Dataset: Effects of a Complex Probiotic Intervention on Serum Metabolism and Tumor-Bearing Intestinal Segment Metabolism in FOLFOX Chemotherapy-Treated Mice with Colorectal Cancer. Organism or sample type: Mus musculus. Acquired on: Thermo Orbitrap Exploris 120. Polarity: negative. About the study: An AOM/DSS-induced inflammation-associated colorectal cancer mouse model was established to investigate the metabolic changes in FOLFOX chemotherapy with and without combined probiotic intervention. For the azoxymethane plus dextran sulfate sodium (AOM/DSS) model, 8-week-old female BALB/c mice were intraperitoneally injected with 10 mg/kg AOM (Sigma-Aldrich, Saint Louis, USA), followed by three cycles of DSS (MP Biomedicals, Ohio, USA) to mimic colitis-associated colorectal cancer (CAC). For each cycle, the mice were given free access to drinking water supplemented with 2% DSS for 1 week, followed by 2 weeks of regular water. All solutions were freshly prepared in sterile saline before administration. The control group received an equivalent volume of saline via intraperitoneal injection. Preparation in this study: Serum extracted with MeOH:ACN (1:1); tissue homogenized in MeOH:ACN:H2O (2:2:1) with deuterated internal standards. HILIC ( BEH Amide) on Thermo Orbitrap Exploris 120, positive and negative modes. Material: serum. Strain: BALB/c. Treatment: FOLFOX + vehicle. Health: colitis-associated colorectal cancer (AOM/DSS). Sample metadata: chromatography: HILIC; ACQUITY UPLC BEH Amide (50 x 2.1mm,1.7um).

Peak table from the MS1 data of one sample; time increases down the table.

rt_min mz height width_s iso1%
0.19 248.972 2.4e5 3 -
0.23 109.029 2.1e6 2 -
0.24 353.214 1.8e6 3 -
0.24 335.022 1.5e6 5 -
0.25 301.037 1.4e6 3 -
0.26 294.004 1.8e6 3 -
0.26 241.976 1.5e6 4 -
0.26 261.006 1.4e6 5 -
0.27 602.479 2.1e6 3 -
0.27 1038.785 1.3e6 3 -
0.27 202.017 8.6e5 4 -
0.32 778.570 1.2e6 5 -
0.32 802.570 1.0e6 3 -
0.34 247.002 1.8e6 3 -
0.34 146.965 1.7e6 4 -
0.34 377.209 1.3e6 5 -
0.34 121.029 9.2e5 7 -
0.35 429.284 2.0e6 4 -
0.35 1087.809 1.7e6 4 -
0.35 1091.838 1.5e6 3 -
0.35 1014.803 1.4e6 5 -
0.35 1063.808 1.2e6 4 -
0.35 364.209 8.0e5 3 -
0.36 983.811 1.2e6 4 -
0.36 73.029 1.0e6 17 -
0.36 379.224 7.3e5 3 -
0.37 599.442 1.7e6 4 -
0.37 605.454 1.4e6 4 -
0.37 597.427 1.1e6 5 -
0.37 317.248 8.7e5 5 -
0.37 465.303 8.2e5 7 -
0.38 239.996 1.6e6 5 -
0.38 625.371 1.2e6 3 -
0.38 647.441 1.1e6 3 -
0.38 325.182 8.8e5 5 -
0.39 173.071 2.1e6 3 -
0.39 148.040 1.6e6 3 -
0.39 151.947 1.0e6 14 -
0.40 133.991 1.5e6 4 -
0.40 399.274 1.3e6 6 -
0.40 555.439 9.8e5 5 -
0.42 767.532 1.8e6 5 -
0.42 116.928 1.7e6 13 -
0.42 881.513 1.3e6 3 -
0.42 79.957 9.1e5 3 -
0.43 265.143 1.9e6 3 -
0.43 309.206 1.6e6 2 -
0.43 265.180 1.6e6 5 -
0.43 746.504 1.5e6 3 -
0.43 99.008 8.9e5 11 -
0.43 363.252 8.2e5 3 -
0.43 901.541 7.7e5 9 -
0.43 421.221 7.7e5 3 -
0.43 501.393 7.5e5 7 -
0.43 831.499 6.7e5 4 -
0.43 155.107 5.9e5 4 -
0.43 255.195 4.7e5 5 -
0.44 445.189 1.8e6 10 -
0.44 360.147 1.7e6 3 -
0.44 263.164 7.4e5 7 -
0.44 361.200 6.9e5 3 -
0.45 247.082 1.9e6 3 -
0.45 427.196 1.4e6 3 -
0.45 211.058 1.1e6 3 -
0.45 222.079 8.0e5 3 -
0.45 447.346 7.1e5 2 -
0.45 477.393 5.1e5 4 -
0.45 445.331 4.0e5 5 -
0.45 475.378 3.9e5 5 -
0.46 183.102 2.0e6 5 -
0.46 793.542 1.7e6 4 45
0.46 196.028 1.6e6 4 -
0.46 795.558 1.4e6 3 -
0.46 331.190 1.4e6 5 -
0.46 791.527 1.2e6 2 52
0.46 769.543 1.2e6 3 53
0.46 164.034 9.8e5 3 -
0.46 553.372 9.1e5 3 -
0.46 577.373 7.5e5 3 -
0.47 783.478 1.0e6 3 42
0.47 437.217 1.0e6 3 -
0.47 194.012 1.0e6 5 -
0.47 286.958 9.3e5 4 -
0.47 765.507 8.3e5 11 -
0.47 789.610 6.5e5 7 -
0.47 579.388 6.2e5 3 -
0.47 228.033 4.5e5 3 -
0.47 220.064 4.2e5 3 -
0.47 870.676 4.1e5 7 -
0.47 226.986 2.8e5 6 -
0.47 741.510 2.2e5 4 -
0.48 838.478 1.9e6 4 40
0.48 864.509 1.7e6 4 49
0.48 182.824 1.7e6 3 -
0.48 836.477 1.6e6 4 39
0.48 725.555 1.2e6 3 -
0.48 393.163 1.1e6 2 -
0.48 840.492 1.1e6 4 38
0.48 395.161 1.1e6 2 -
0.48 178.843 1.0e6 3 -
0.48 160.842 1.0e6 3 -
0.48 180.841 1.0e6 3 -
0.48 273.974 7.8e5 5 -
0.48 890.507 7.5e5 5 -
0.48 180.826 7.1e5 3 -
0.48 142.917 7.0e5 4 -
0.48 140.919 6.8e5 3 -
0.48 413.180 6.4e5 3 -
0.48 711.538 6.3e5 3 -
0.48 862.478 5.4e5 4 -
0.48 302.598 2.7e5 3 -
0.49 455.315 2.1e6 3 -
0.49 129.092 1.8e6 3 -
0.49 871.688 1.4e6 7 63
0.49 140.986 7.7e5 6 -
0.49 987.640 7.1e5 4 70
0.49 959.608 6.9e5 4 70
0.49 403.188 6.7e5 3 -
0.49 697.523 6.2e5 3 -
0.49 900.632 6.1e5 5 -
0.49 884.478 5.6e5 5 73
0.49 271.976 5.3e5 5 -
0.49 888.508 5.3e5 5 63
0.49 961.623 5.2e5 3 -
0.49 352.220 5.0e5 4 -
0.49 860.479 4.6e5 3 -
0.49 194.045 4.5e5 5 -
0.49 433.140 4.3e5 3 -
0.49 141.091 4.1e5 4 -
0.49 145.014 3.8e5 7 -
0.49 248.092 2.3e5 3 -
0.50 311.221 2.0e6 8 16
0.50 445.140 1.6e6 3 -
0.50 154.947 1.2e6 30 -
0.50 256.965 5.8e5 3 -
0.50 912.508 4.4e5 6 -
0.50 332.116 4.3e5 4 -
0.50 874.610 4.0e5 4 -
0.50 197.042 4.0e5 4 -
0.50 222.764 3.9e5 5 -
0.50 229.180 3.6e5 5 -
0.50 866.644 3.3e5 5 -
0.50 199.133 2.9e5 4 -
0.50 376.066 2.7e5 4 -
0.50 787.595 2.2e5 4 -
0.52 208.064 2.1e6 5 -
0.52 443.143 1.8e6 3 -
0.52 363.216 1.5e6 3 27
0.52 125.035 1.5e6 3 -
0.52 331.059 1.3e6 3 -
0.52 155.001 9.4e5 14 -
0.52 821.563 9.2e5 7 -
0.52 426.212 8.9e5 3 -
0.52 189.003 8.0e5 3 -
0.52 869.671 7.3e5 5 -
0.52 172.957 6.3e5 7 -
0.52 473.362 5.7e5 6 -
0.52 894.589 3.8e5 4 -
0.52 790.611 3.7e5 5 -
0.52 902.545 3.4e5 7 -
0.52 926.605 3.2e5 5 70
0.52 759.564 3.0e5 3 -
0.52 843.655 2.9e5 4 -
0.52 169.849 2.8e5 5 -
0.52 924.629 2.1e5 4 -
0.53 425.254 1.2e6 4 -
0.53 232.986 1.2e6 3 -
0.53 820.556 9.4e5 7 -
0.53 159.102 9.3e5 5 -
0.53 127.039 7.9e5 7 -
0.53 207.050 7.4e5 4 -
0.53 846.576 6.2e5 7 -
0.53 531.298 6.0e5 4 -
0.53 496.271 5.9e5 6 41
0.53 178.050 5.0e5 5 -
0.53 155.061 1.8e5 4 -
0.54 217.002 9.9e5 9 -
0.54 792.574 6.6e5 7 -
0.54 156.990 6.1e5 8 -
0.54 127.076 3.9e5 5 -
0.54 259.012 3.9e5 5 -
0.54 743.537 3.4e5 4 -
0.54 201.025 2.8e5 4 -
0.55 247.002 1.6e6 3 -
0.55 880.641 1.4e6 3 70
0.55 164.035 1.3e6 4 -
0.55 147.029 9.3e5 5 -
0.55 238.074 7.2e5 5 -
0.55 445.294 4.8e5 3 -
0.55 227.128 4.0e5 12 -
0.55 295.153 3.3e5 8 -
0.55 292.121 2.7e5 3 -
0.56 982.650 1.3e6 3 60
0.56 180.033 1.1e6 3 -
0.56 906.615 1.1e6 3 68
0.56 255.087 7.1e5 6 45
0.56 855.628 6.0e5 3 -
0.56 219.174 4.0e5 12 -
0.56 948.625 3.8e5 5 -
0.56 264.090 3.7e5 4 -
0.56 347.185 2.4e5 3 -
0.57 800.556 2.2e6 3 53
0.57 99.290 2.1e6 3 -
0.57 96.623 2.0e6 3 -
0.57 882.615 1.9e6 3 42
0.57 888.572 1.7e6 3 54
0.57 175.097 1.2e6 5 -
0.57 327.107 8.4e5 4 -
0.57 201.112 8.0e5 9 -
0.57 89.175 6.2e5 3 -
0.57 96.287 5.4e5 3 -
0.57 591.460 4.1e5 11 -
0.57 293.086 3.0e5 6 -
0.57 91.055 2.9e5 5 -
0.57 367.211 2.3e5 3 -
0.57 231.076 2.0e5 7 -
0.58 770.510 1.8e6 3 47
0.58 86.172 1.5e6 3 -
0.58 577.482 1.4e6 8 39
0.58 764.556 1.3e6 3 52
0.58 788.557 1.1e6 3 38
0.58 345.206 1.0e6 5 37
0.58 952.587 9.6e5 3 60
0.58 862.556 9.3e5 3 -
0.58 353.232 8.0e5 9 -
0.58 537.414 6.8e5 7 -
0.58 86.508 6.2e5 4 -
0.58 579.496 6.0e5 4 -
0.58 249.076 5.3e5 7 -
0.58 956.621 4.5e5 3 -
0.58 593.476 4.1e5 10 -
0.58 89.399 4.1e5 3 -
0.58 109.040 3.6e5 9 -
0.58 229.143 3.6e5 7 -
0.58 835.634 2.8e5 4 -
0.58 135.045 2.4e5 6 -
0.58 98.024 2.4e5 5 -
0.59 83.394 2.0e6 4 -
0.59 93.509 2.0e6 3 -
0.59 808.618 1.9e6 7 50
0.59 194.048 1.9e6 7 -
0.59 83.057 1.7e6 3 -
0.59 838.557 1.4e6 3 71
0.59 928.588 1.4e6 3 54
0.59 90.730 1.2e6 3 -
0.59 575.466 1.2e6 5 50
0.59 924.556 1.2e6 3 -
0.59 365.195 1.1e6 4 -
0.59 86.284 1.1e6 3 -
0.59 83.505 1.0e6 3 -
0.59 954.604 6.9e5 2 -
0.59 265.107 5.8e5 3 -
0.59 529.330 5.7e5 3 -
0.59 86.396 5.4e5 3 -
0.59 249.115 5.0e5 8 -
0.59 926.570 4.9e5 3 -
0.59 810.504 3.8e5 3 -
0.59 943.598 3.6e5 4 -
0.59 106.041 2.8e5 10 -
0.59 233.154 2.4e5 7 -
0.60 301.103 1.9e6 3 -
0.60 720.494 1.6e6 5 56
0.60 786.504 1.5e6 4 37
0.60 93.621 1.2e6 3 -
0.60 83.170 1.1e6 5 -
0.60 80.391 1.0e6 3 -
0.60 744.494 9.8e5 3 49
0.60 718.479 9.2e5 3 -
0.60 708.494 8.6e5 4 47
0.60 281.174 7.9e5 8 -
0.60 734.509 7.9e5 5 60
0.60 535.398 7.9e5 5 -
0.60 336.147 7.3e5 7 -
0.60 145.086 6.4e5 7 -
0.60 83.618 6.1e5 4 -
0.60 83.281 5.6e5 4 -
0.60 262.144 4.8e5 5 -
0.60 549.450 4.2e5 7 -
0.60 573.450 4.2e5 11 -
0.60 887.616 3.4e5 3 -
0.60 173.117 3.2e5 4 -
0.61 91.066 1.6e6 5 -
0.61 279.071 5.5e5 3 -
0.63 799.557 8.7e5 5 -
0.63 519.404 7.6e5 9 54
0.63 793.535 6.9e5 5 -
0.63 166.050 6.5e5 5 -
0.63 240.159 4.4e5 5 -
0.63 203.128 3.5e5 6 -
0.63 97.040 2.7e5 8 -
0.64 904.587 8.6e5 5 -
0.64 145.050 7.5e5 9 -
0.64 858.578 6.5e5 3 -
0.64 551.466 3.9e5 5 -
0.65 501.298 2.1e6 5 38
0.65 82.504 2.0e6 3 -
0.65 99.008 1.9e6 7 -
0.65 151.039 1.7e6 6 -
0.65 359.185 1.7e6 4 -
0.65 266.138 1.6e6 4 -
0.65 900.556 1.6e6 7 -
0.65 712.525 1.6e6 3 65
0.65 142.060 1.4e6 3 -
0.65 770.566 1.4e6 5 48
0.65 136.040 1.4e6 4 -
0.65 920.581 1.3e6 4 40
0.65 117.070 1.3e6 5 -
0.65 507.221 1.3e6 5 45
0.65 239.128 1.2e6 4 -
0.65 906.605 1.2e6 3 45
0.65 147.011 1.2e6 9 -
0.65 228.160 1.2e6 5 -
0.65 80.951 1.1e6 3 -
0.65 85.171 1.1e6 5 -
0.65 672.495 1.0e6 3 -
0.65 252.159 1.0e6 5 -
0.65 82.616 9.6e5 3 -
0.65 77.612 9.6e5 3 -
0.65 84.723 9.2e5 4 -
0.65 696.493 9.1e5 4 -
0.65 80.727 8.9e5 5 -
0.65 876.555 8.8e5 4 -
0.65 686.510 8.5e5 3 -
0.65 684.494 8.3e5 3 -
0.65 710.509 8.1e5 3 -
0.65 82.056 8.0e5 2 -
0.65 77.836 7.8e5 3 -
0.65 145.014 7.6e5 6 -
0.65 729.524 7.1e5 3 -
0.65 784.617 6.9e5 3 -
0.65 674.511 6.8e5 3 -
0.65 916.562 6.6e5 8 -
0.65 125.035 6.1e5 3 -
0.65 183.102 6.1e5 5 -
0.65 736.488 6.1e5 3 -
0.65 79.957 6.1e5 7 -
0.65 626.858 5.8e5 3 -
0.65 163.018 5.6e5 6 -
0.65 214.144 5.3e5 5 -
0.65 834.632 5.1e5 6 -
0.65 80.503 5.0e5 3 -
0.65 254.175 4.9e5 4 -
0.65 810.630 4.9e5 5 -
0.65 250.144 4.9e5 5 -
0.65 777.521 4.7e5 3 -
0.65 327.216 4.7e5 11 -
0.65 143.901 4.7e5 4 -
0.65 86.024 4.6e5 5 -
0.65 85.282 4.4e5 3 -
0.65 323.185 4.3e5 3 -
0.65 86.732 4.3e5 5 -
0.65 918.567 4.0e5 3 -
0.65 760.486 3.7e5 5 -
0.65 241.143 3.7e5 7 -
0.65 389.268 3.5e5 4 -
0.65 325.200 3.3e5 5 -
0.66 327.231 1.9e6 5 24
0.66 351.216 1.9e6 3 -
0.66 899.569 1.9e6 6 -
0.66 283.190 1.7e6 4 -
0.66 201.149 1.6e6 3 -
0.66 512.267 1.4e6 7 -
0.66 178.032 1.4e6 5 -
0.66 253.216 1.4e6 4 -
0.66 335.221 1.1e6 4 -
0.66 241.071 1.0e6 9 -
0.66 79.390 9.7e5 3 -
0.66 107.050 9.5e5 5 -
0.66 199.133 9.5e5 3 -
0.66 227.201 7.7e5 5 -
0.66 147.044 7.5e5 5 -
0.66 892.552 7.4e5 3 -
0.66 211.097 7.4e5 3 -
0.66 88.064 7.3e5 5 -
0.66 277.216 7.1e5 5 -
0.66 712.489 6.4e5 3 -
0.66 354.173 6.2e5 3 -
0.66 521.419 6.1e5 9 -
0.66 250.093 5.4e5 3 -
0.66 855.500 4.4e5 5 -
0.66 218.029 4.0e5 5 -
0.66 325.183 4.0e5 32 -
0.66 267.159 3.6e5 3 -
0.66 633.859 3.4e5 5 -
0.66 964.624 3.3e5 3 -
0.66 169.086 3.2e5 5 -
0.66 115.003 3.1e5 7 -
0.66 547.434 3.1e5 8 -
0.67 349.237 1.6e6 4 -
0.67 303.232 1.5e6 6 20
0.67 319.227 1.4e6 5 -
0.67 157.086 1.4e6 6 -
0.67 888.592 1.3e6 7 53
0.67 349.149 1.3e6 4 -
0.67 226.144 1.0e6 5 -
0.67 795.545 8.9e5 5 47
0.67 557.287 8.4e5 6 -
0.67 513.269 8.0e5 5 -
0.67 496.245 7.5e5 11 -
0.67 173.008 7.5e5 15 -
